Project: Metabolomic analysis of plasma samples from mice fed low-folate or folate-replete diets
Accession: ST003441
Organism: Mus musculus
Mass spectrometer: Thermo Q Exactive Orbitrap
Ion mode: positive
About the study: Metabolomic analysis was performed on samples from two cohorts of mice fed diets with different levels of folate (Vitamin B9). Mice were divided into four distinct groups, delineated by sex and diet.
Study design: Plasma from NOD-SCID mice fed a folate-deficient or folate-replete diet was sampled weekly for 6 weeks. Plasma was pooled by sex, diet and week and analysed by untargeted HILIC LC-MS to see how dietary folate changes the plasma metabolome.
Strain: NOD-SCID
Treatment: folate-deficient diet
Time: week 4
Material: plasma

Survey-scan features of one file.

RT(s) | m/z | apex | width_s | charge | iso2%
92 | 749.529 | 2.6e5 | 10 | - | -
92 | 575.503 | 2.6e5 | 5 | - | -
92 | 337.274 | 2.5e5 | 5 | - | -
92 | 601.518 | 2.3e5 | 5 | - | -
92 | 100.509 | 2.0e5 | 5 | - | -
93 | 676.301 | 4.6e5 | 7 | - | -
93 | 672.488 | 4.6e5 | 6 | 2 | -
93 | 766.536 | 3.8e5 | 15 | - | -
93 | 782.084 | 2.7e5 | 6 | - | -
93 | 585.426 | 2.1e5 | 5 | - | -
93 | 212.176 | 1.8e5 | 8 | - | -
94 | 646.255 | 4.1e5 | 9 | - | -
94 | 731.031 | 3.6e5 | 9 | 2 | -
94 | 792.552 | 3.6e5 | 21 | - | -
94 | 672.271 | 3.1e5 | 7 | - | -
94 | 614.948 | 2.8e5 | 5 | - | -
94 | 760.050 | 2.8e5 | 5 | - | -
94 | 429.372 | 2.1e5 | 15 | - | -
94 | 836.544 | 2.1e5 | 8 | - | -
96 | 643.467 | 4.8e5 | 10 | - | -
96 | 736.575 | 4.6e5 | 21 | - | -
96 | 878.568 | 4.5e5 | 9 | 1 | -
96 | 90.290 | 4.3e5 | 7 | - | -
96 | 740.522 | 4.0e5 | 9 | - | -
96 | 793.556 | 3.9e5 | 5 | - | -
96 | 371.101 | 3.9e5 | 18 | - | -
96 | 754.536 | 3.6e5 | 15 | - | -
96 | 87.173 | 3.3e5 | 17 | - | -
96 | 92.620 | 2.8e5 | 15 | - | -
96 | 87.285 | 2.7e5 | 10 | - | -
96 | 691.312 | 2.7e5 | 8 | - | -
96 | 84.060 | 2.3e5 | 9 | - | -
96 | 790.537 | 2.3e5 | 13 | - | -
96 | 201.641 | 1.9e5 | 8 | - | -
96 | 688.265 | 1.7e5 | 7 | - | -
96 | 92.284 | 1.5e5 | 13 | - | -
97 | 223.064 | 4.8e5 | 20 | - | -
97 | 724.525 | 4.7e5 | 9 | - | -
97 | 520.394 | 4.3e5 | 31 | 2 | -
97 | 770.600 | 3.9e5 | 10 | - | -
97 | 87.622 | 3.9e5 | 21 | - | -
97 | 84.060 | 3.8e5 | 12 | - | -
97 | 90.401 | 2.8e5 | 28 | - | -
97 | 84.731 | 2.4e5 | 21 | - | -
97 | 767.540 | 2.4e5 | 10 | - | -
98 | 90.176 | 4.6e5 | 24 | - | -
98 | 803.604 | 3.1e5 | 10 | - | -
98 | 579.440 | 3.1e5 | 8 | - | -
98 | 610.183 | 2.5e5 | 10 | - | -
98 | 90.288 | 2.3e5 | 20 | - | -
98 | 89.840 | 2.3e5 | 9 | - | -
98 | 196.649 | 1.8e5 | 7 | - | -
99 | 758.475 | 4.8e5 | 18 | - | -
99 | 732.608 | 4.6e5 | 29 | - | -
99 | 675.542 | 4.2e5 | 21 | - | -
99 | 189.641 | 3.9e5 | 23 | - | -
99 | 776.556 | 3.5e5 | 16 | - | -
99 | 78.174 | 3.5e5 | 13 | - | -
99 | 92.955 | 1.8e5 | 8 | - | -
100 | 92.731 | 4.2e5 | 22 | - | -
100 | 729.589 | 3.8e5 | 27 | - | -
100 | 684.201 | 3.6e5 | 15 | 1 | -
100 | 791.622 | 3.5e5 | 31 | - | -
100 | 791.575 | 3.1e5 | 14 | - | -
100 | 84.506 | 3.0e5 | 27 | - | -
100 | 778.535 | 2.6e5 | 12 | - | -
100 | 758.220 | 2.2e5 | 25 | - | -
100 | 189.892 | 1.7e5 | 14 | - | -
101 | 824.614 | 4.4e5 | 22 | 1 | -
101 | 748.525 | 4.3e5 | 15 | - | -
101 | 794.566 | 3.7e5 | 14 | - | -
101 | 822.635 | 3.5e5 | 9 | - | -
101 | 299.258 | 2.9e5 | 13 | - | -
101 | 84.619 | 2.8e5 | 36 | - | -
101 | 771.606 | 2.4e5 | 12 | - | -
101 | 81.618 | 1.9e5 | 12 | - | -
102 | 810.677 | 4.5e5 | 17 | - | -
102 | 392.254 | 4.3e5 | 12 | - | -
102 | 150.027 | 2.7e5 | 9 | - | -
102 | 194.118 | 2.6e5 | 8 | - | -
102 | 580.433 | 2.1e5 | 10 | - | -
102 | 743.577 | 1.9e5 | 16 | - | -
102 | 241.155 | 1.8e5 | 9 | - | -
104 | 415.211 | 4.1e5 | 18 | - | -
104 | 251.000 | 3.5e5 | 12 | - | -
104 | 311.179 | 2.2e5 | 7 | - | -
104 | 189.164 | 1.5e5 | 6 | - | -
105 | 745.557 | 4.5e5 | 16 | - | -
105 | 797.621 | 4.5e5 | 25 | - | -
105 | 799.602 | 4.1e5 | 21 | - | -
105 | 321.242 | 3.6e5 | 16 | - | -
105 | 231.124 | 2.1e5 | 13 | - | -
105 | 247.242 | 2.0e5 | 13 | - | -
106 | 252.232 | 4.9e5 | 15 | - | -
106 | 326.305 | 4.9e5 | 20 | - | -
106 | 284.295 | 4.7e5 | 15 | - | -
106 | 572.371 | 4.3e5 | 25 | - | -
106 | 745.592 | 4.0e5 | 18 | - | -
106 | 87.623 | 3.9e5 | 27 | - | -
106 | 690.561 | 3.5e5 | 13 | - | -
106 | 747.572 | 3.4e5 | 18 | - | -
106 | 311.314 | 3.0e5 | 22 | - | -
106 | 283.274 | 2.7e5 | 6 | - | -
106 | 119.086 | 2.5e5 | 41 | - | -
106 | 152.047 | 2.2e5 | 14 | - | -
107 | 261.221 | 4.8e5 | 20 | - | -
107 | 561.535 | 3.8e5 | 8 | - | -
107 | 236.222 | 3.5e5 | 8 | - | -
107 | 297.082 | 3.2e5 | 17 | - | -
107 | 281.247 | 3.0e5 | 12 | - | -
107 | 117.070 | 2.8e5 | 13 | - | -
107 | 140.011 | 2.8e5 | 12 | - | -
107 | 87.734 | 2.2e5 | 6 | - | -
108 | 453.368 | 3.8e5 | 20 | - | -
108 | 275.113 | 3.2e5 | 8 | - | -
108 | 265.180 | 3.1e5 | 13 | - | -
108 | 249.185 | 2.6e5 | 17 | - | -
108 | 207.174 | 2.2e5 | 17 | - | -
108 | 153.091 | 2.0e5 | 9 | - | -
108 | 123.055 | 1.9e5 | 8 | - | -
109 | 421.317 | 4.8e5 | 14 | - | -
109 | 90.290 | 3.8e5 | 17 | - | -
109 | 821.623 | 3.6e5 | 20 | - | -
109 | 98.984 | 3.5e5 | 23 | - | -
109 | 280.235 | 3.1e5 | 16 | - | -
109 | 590.321 | 2.7e5 | 35 | - | -
109 | 166.026 | 2.3e5 | 20 | - | -
109 | 524.688 | 2.3e5 | 10 | - | -
109 | 251.200 | 2.2e5 | 14 | - | -
110 | 299.277 | 4.8e5 | 18 | - | -
110 | 785.648 | 4.4e5 | 20 | - | -
110 | 189.149 | 3.7e5 | 6 | - | -
112 | 87.044 | 4.8e5 | 6 | - | -
112 | 80.049 | 4.2e5 | 9 | - | -
112 | 507.360 | 3.2e5 | 13 | - | -
112 | 104.107 | 3.1e5 | 27 | - | -
112 | 428.373 | 3.1e5 | 18 | - | -
112 | 239.128 | 2.8e5 | 9 | - | -
112 | 86.095 | 2.3e5 | 20 | - | -
112 | 167.107 | 2.3e5 | 9 | - | -
112 | 87.734 | 2.0e5 | 14 | - | -
113 | 92.844 | 4.1e5 | 13 | - | -
113 | 342.227 | 3.8e5 | 15 | - | -
113 | 747.607 | 3.7e5 | 23 | - | -
113 | 172.170 | 3.5e5 | 12 | - | -
113 | 520.025 | 3.3e5 | 15 | - | -
113 | 97.101 | 3.1e5 | 8 | - | -
113 | 520.653 | 3.0e5 | 13 | - | -
113 | 211.169 | 3.0e5 | 12 | - | -
113 | 161.133 | 1.9e5 | 10 | - | -
113 | 824.652 | 1.8e5 | 13 | - | -
114 | 508.376 | 4.8e5 | 23 | - | -
114 | 527.297 | 4.8e5 | 20 | - | -
114 | 124.083 | 3.8e5 | 22 | - | -
114 | 425.346 | 3.0e5 | 14 | - | -
114 | 258.110 | 2.9e5 | 20 | - | -
114 | 71.072 | 2.5e5 | 20 | - | -
115 | 503.297 | 4.8e5 | 10 | - | -
115 | 536.371 | 4.4e5 | 17 | - | -
115 | 192.138 | 4.3e5 | 14 | - | -
115 | 217.107 | 2.7e5 | 18 | - | -
115 | 479.333 | 2.3e5 | 10 | - | -
116 | 398.326 | 4.5e5 | 14 | - | -
116 | 272.222 | 4.2e5 | 7 | - | -
116 | 104.105 | 3.7e5 | 23 | - | -
116 | 166.063 | 3.7e5 | 22 | - | -
116 | 293.211 | 3.3e5 | 18 | - | -
116 | 214.180 | 3.3e5 | 10 | - | -
116 | 481.312 | 2.6e5 | 8 | - | -
117 | 181.086 | 4.7e5 | 8 | - | -
117 | 480.344 | 3.8e5 | 13 | - | -
117 | 149.060 | 3.4e5 | 10 | - | -
117 | 252.196 | 3.3e5 | 9 | - | -
117 | 220.133 | 2.8e5 | 10 | - | -
117 | 503.333 | 2.5e5 | 12 | - | -
117 | 500.304 | 2.5e5 | 9 | - | -
117 | 770.566 | 2.2e5 | 14 | - | -
119 | 368.279 | 4.0e5 | 10 | - | -
119 | 277.236 | 2.8e5 | 13 | - | -
119 | 270.206 | 2.7e5 | 6 | - | -
119 | 464.282 | 2.5e5 | 9 | - | -
119 | 210.186 | 2.4e5 | 8 | - | -
119 | 767.576 | 2.3e5 | 7 | - | -
119 | 598.316 | 1.9e5 | 23 | - | -
119 | 329.252 | 1.8e5 | 14 | - | -
119 | 186.077 | 1.7e5 | 9 | - | -
120 | 240.196 | 4.6e5 | 9 | - | -
120 | 476.306 | 3.6e5 | 10 | - | -
120 | 159.065 | 3.4e5 | 7 | - | -
120 | 221.154 | 2.7e5 | 27 | - | -
120 | 258.206 | 2.4e5 | 7 | - | -
121 | 155.107 | 4.9e5 | 219 | - | -
121 | 326.232 | 4.2e5 | 24 | - | -
121 | 117.055 | 3.3e5 | 8 | - | -
121 | 237.169 | 3.1e5 | 6 | - | -
121 | 290.269 | 2.5e5 | 18 | - | -
121 | 256.191 | 2.3e5 | 7 | - | -
122 | 238.180 | 4.7e5 | 8 | - | -
122 | 233.102 | 4.2e5 | 10 | - | -
122 | 540.366 | 4.0e5 | 16 | - | -
